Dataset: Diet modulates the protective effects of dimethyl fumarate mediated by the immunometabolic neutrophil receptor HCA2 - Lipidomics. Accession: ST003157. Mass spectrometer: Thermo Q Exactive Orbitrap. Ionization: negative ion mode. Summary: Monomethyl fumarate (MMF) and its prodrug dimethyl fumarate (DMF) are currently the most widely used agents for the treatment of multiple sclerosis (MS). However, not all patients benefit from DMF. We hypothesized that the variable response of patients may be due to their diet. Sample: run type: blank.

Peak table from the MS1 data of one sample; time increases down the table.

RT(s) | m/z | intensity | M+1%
1368 | 808.364 | 2.2e4 | -
1368 | 1209.788 | 1.8e4 | -
1368 | 707.845 | 1.6e4 | -
1368 | 761.858 | 1.4e4 | -
1369 | 1163.804 | 2.6e4 | -
1369 | 1175.794 | 2.5e4 | -
1369 | 353.201 | 2.2e4 | -
1369 | 511.885 | 1.6e4 | -
1370 | 1250.052 | 2.7e4 | -
1370 | 639.857 | 1.8e4 | -
1370 | 1351.774 | 1.7e4 | -
1370 | 766.377 | 1.7e4 | -
1372 | 566.130 | 2.5e4 | -
1372 | 1141.797 | 2.5e4 | -
1372 | 1110.788 | 2.3e4 | -
1372 | 1031.012 | 2.3e4 | -
1372 | 460.331 | 2.2e4 | -
1372 | 1206.769 | 1.9e4 | -
1372 | 721.859 | 1.7e4 | -
1372 | 1250.787 | 1.7e4 | -
1372 | 685.921 | 1.4e4 | -
1373 | 1446.269 | 2.3e4 | -
1373 | 1005.060 | 1.9e4 | -
1373 | 883.101 | 1.7e4 | -
1373 | 456.910 | 1.5e4 | -
1374 | 944.339 | 2.2e4 | -
1374 | 1025.804 | 1.8e4 | -
1374 | 1318.774 | 1.6e4 | -
1374 | 623.085 | 1.5e4 | -
1376 | 990.783 | 2.5e4 | -
1376 | 1093.790 | 2.1e4 | -
1376 | 1179.779 | 1.4e4 | -
1377 | 1273.764 | 2.7e4 | -
1377 | 672.861 | 2.7e4 | -
1377 | 1162.791 | 2.6e4 | -
1377 | 1044.753 | 2.6e4 | -
1377 | 733.369 | 2.5e4 | -
1377 | 1554.739 | 2.3e4 | -
1377 | 1260.746 | 2.1e4 | -
1379 | 297.153 | 2.8e4 | -
1379 | 579.873 | 2.7e4 | -
1379 | 923.822 | 2.6e4 | -
1379 | 1286.772 | 2.6e4 | -
1379 | 1265.983 | 2.3e4 | -
1379 | 892.811 | 2.3e4 | -
1379 | 715.118 | 2.2e4 | -
1379 | 1283.787 | 2.2e4 | -
1379 | 374.907 | 2.1e4 | -
1379 | 842.358 | 2.0e4 | -
1379 | 939.327 | 1.9e4 | -
1379 | 1017.803 | 1.6e4 | -
1380 | 1192.756 | 2.1e4 | -
1380 | 808.838 | 1.9e4 | -
1381 | 1054.868 | 2.8e4 | -
1381 | 855.835 | 2.7e4 | -
1381 | 1058.770 | 2.1e4 | -
1381 | 905.874 | 1.8e4 | -
1381 | 755.847 | 1.3e4 | -
1383 | 1269.774 | 2.6e4 | -
1383 | 1296.802 | 2.1e4 | -
1383 | 965.823 | 2.1e4 | -
1383 | 1139.809 | 2.1e4 | -
1383 | 876.826 | 1.9e4 | -
1384 | 1170.781 | 2.7e4 | -
1384 | 1120.820 | 2.4e4 | -
1384 | 963.024 | 2.2e4 | -
1384 | 800.370 | 2.0e4 | -
1384 | 1112.739 | 1.9e4 | -
1384 | 834.909 | 1.5e4 | -
1385 | 1059.797 | 2.7e4 | -
1385 | 801.357 | 2.6e4 | -
1385 | 864.919 | 2.6e4 | -
1385 | 797.850 | 1.9e4 | -
1387 | 1334.145 | 2.8e4 | -
1387 | 1154.926 | 2.4e4 | -
1387 | 1476.725 | 2.2e4 | -
1387 | 767.363 | 2.2e4 | -
1387 | 685.866 | 2.2e4 | -
1387 | 766.920 | 1.7e4 | -
1387 | 1073.046 | 1.6e4 | -
1387 | 796.931 | 1.6e4 | -
1388 | 835.350 | 2.7e4 | -
1388 | 1274.755 | 2.6e4 | -
1388 | 933.826 | 2.5e4 | -
1388 | 774.371 | 2.4e4 | -
1388 | 1001.813 | 2.2e4 | -
1388 | 691.073 | 1.9e4 | -
1390 | 1012.327 | 2.7e4 | -
1390 | 1231.789 | 2.5e4 | -
1390 | 1101.804 | 1.9e4 | -
1390 | 604.872 | 1.9e4 | -
1390 | 1209.791 | 1.8e4 | -
1391 | 677.399 | 2.5e4 | -
1391 | 1239.021 | 2.4e4 | -
1391 | 897.835 | 2.2e4 | -
1391 | 1042.800 | 2.1e4 | -
1391 | 1046.751 | 1.6e4 | -
1392 | 904.875 | 2.5e4 | -
1392 | 1205.778 | 2.4e4 | -
1392 | 1353.756 | 2.4e4 | -
